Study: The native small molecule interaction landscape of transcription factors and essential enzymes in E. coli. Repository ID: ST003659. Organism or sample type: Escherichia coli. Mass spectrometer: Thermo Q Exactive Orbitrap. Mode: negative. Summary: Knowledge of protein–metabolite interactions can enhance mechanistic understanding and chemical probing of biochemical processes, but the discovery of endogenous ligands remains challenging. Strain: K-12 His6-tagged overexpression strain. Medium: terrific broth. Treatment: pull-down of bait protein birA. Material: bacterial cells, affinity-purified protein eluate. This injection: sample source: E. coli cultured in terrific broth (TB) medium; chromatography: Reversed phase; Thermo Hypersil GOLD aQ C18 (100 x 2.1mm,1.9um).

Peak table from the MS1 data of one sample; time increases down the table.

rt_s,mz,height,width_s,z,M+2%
376,399.762,3.0e4,40,-,-
376,146.045,2.6e4,314,-,-
376,137.096,1.6e4,11,-,-
378,214.859,6.9e4,67,-,-
378,400.762,5.8e4,61,-,-
378,398.761,4.8e4,57,-,-
378,175.024,3.7e4,103,-,-
378,394.764,3.1e4,47,-,-
378,150.956,2.3e4,34,-,-
379,256.846,6.4e4,65,-,-
379,372.808,4.8e4,15,-,-
379,307.154,2.8e4,10,-,-
379,362.743,2.7e4,8,-,-
379,355.176,1.7e4,25,-,-
380,236.979,1.0e5,11,-,-
380,343.139,2.0e4,38,-,-
380,281.139,1.8e4,14,-,-
381,269.175,2.7e4,68,-,-
381,240.087,1.9e4,21,-,-
383,125.899,7.0e4,9,-,-
383,255.196,6.0e4,69,-,-
383,218.104,5.3e4,10,-,-
383,286.002,5.0e4,67,-,-
383,397.762,4.7e4,60,-,-
383,218.852,3.7e4,62,-,-
383,242.066,3.2e4,159,-,-
383,357.228,2.6e4,11,-,-
383,158.992,2.5e4,46,-,-
383,316.847,2.5e4,25,-,-
383,255.160,2.4e4,129,-,-
383,242.103,2.0e4,30,-,-
383,269.078,2.0e4,14,-,-
383,384.725,1.6e4,10,-,-
384,350.860,1.1e5,24,1,-
384,241.976,8.9e4,54,-,-
384,274.880,8.0e4,59,-,-
384,294.982,6.3e4,9,-,-
384,196.909,6.2e4,66,-,-
384,270.904,5.5e4,60,-,-
384,270.888,5.2e4,23,-,-
384,369.300,4.2e4,6,-,-
384,146.992,4.1e4,92,-,-
384,300.018,4.0e4,49,-,-
384,342.798,3.1e4,34,-,-
384,243.196,2.8e4,5,-,-
384,139.002,2.5e4,293,-,-
384,243.872,2.5e4,17,-,-
384,131.016,2.4e4,317,-,-
384,491.286,2.0e4,6,-,-
385,340.795,7.3e4,57,-,-
385,338.795,5.9e4,50,-,-
385,285.207,4.2e4,12,-,-
385,152.070,2.3e4,29,-,-
385,314.033,2.3e4,20,-,-
385,127.002,2.1e4,26,-,-
385,227.055,2.1e4,6,-,-
386,114.055,3.0e4,332,-,-
386,185.111,2.3e4,207,-,-
388,147.019,7.1e4,429,-,-
388,169.122,3.1e4,342,-,-
389,236.105,1.0e5,6,-,-
389,221.154,6.4e4,7,-,-
389,112.998,3.4e4,351,-,-
389,195.138,2.4e4,12,-,-
390,122.031,2.1e4,25,-,-
391,147.083,6.0e4,34,-,-
391,295.155,4.7e4,12,-,-
391,209.154,4.3e4,26,-,-
391,225.149,3.5e4,46,-,-
391,180.066,2.5e4,107,-,-
393,250.144,6.8e4,12,-,-
393,170.995,3.6e4,207,-,-
393,153.018,2.9e4,235,-,-
393,161.063,1.7e4,12,-,-
394,262.976,1.2e5,6,-,-
394,355.204,4.9e4,14,-,-
394,341.233,4.4e4,16,-,-
394,397.186,3.8e4,7,-,-
394,393.101,3.7e4,9,-,-
394,299.186,2.6e4,97,-,-
394,194.988,2.4e4,36,-,-
394,226.108,2.4e4,16,-,-
394,257.239,2.2e4,9,-,-
394,329.233,2.2e4,11,-,-
395,344.979,1.1e5,7,-,-
395,217.180,3.5e4,7,-,-
395,177.094,2.4e4,26,-,-
395,145.031,2.4e4,278,-,-
395,195.029,2.1e4,11,-,-
396,280.983,9.3e4,9,-,-
396,241.038,7.7e4,30,-,-
396,411.347,4.7e4,6,-,-
396,209.081,2.3e4,235,-,-
398,361.132,5.9e4,9,-,-
398,337.796,5.3e4,56,-,-
398,339.796,4.1e4,46,-,-
398,301.038,3.6e4,27,-,-
398,235.871,3.5e4,57,-,-
398,242.867,2.8e4,42,-,-
398,123.080,2.5e4,212,-,-
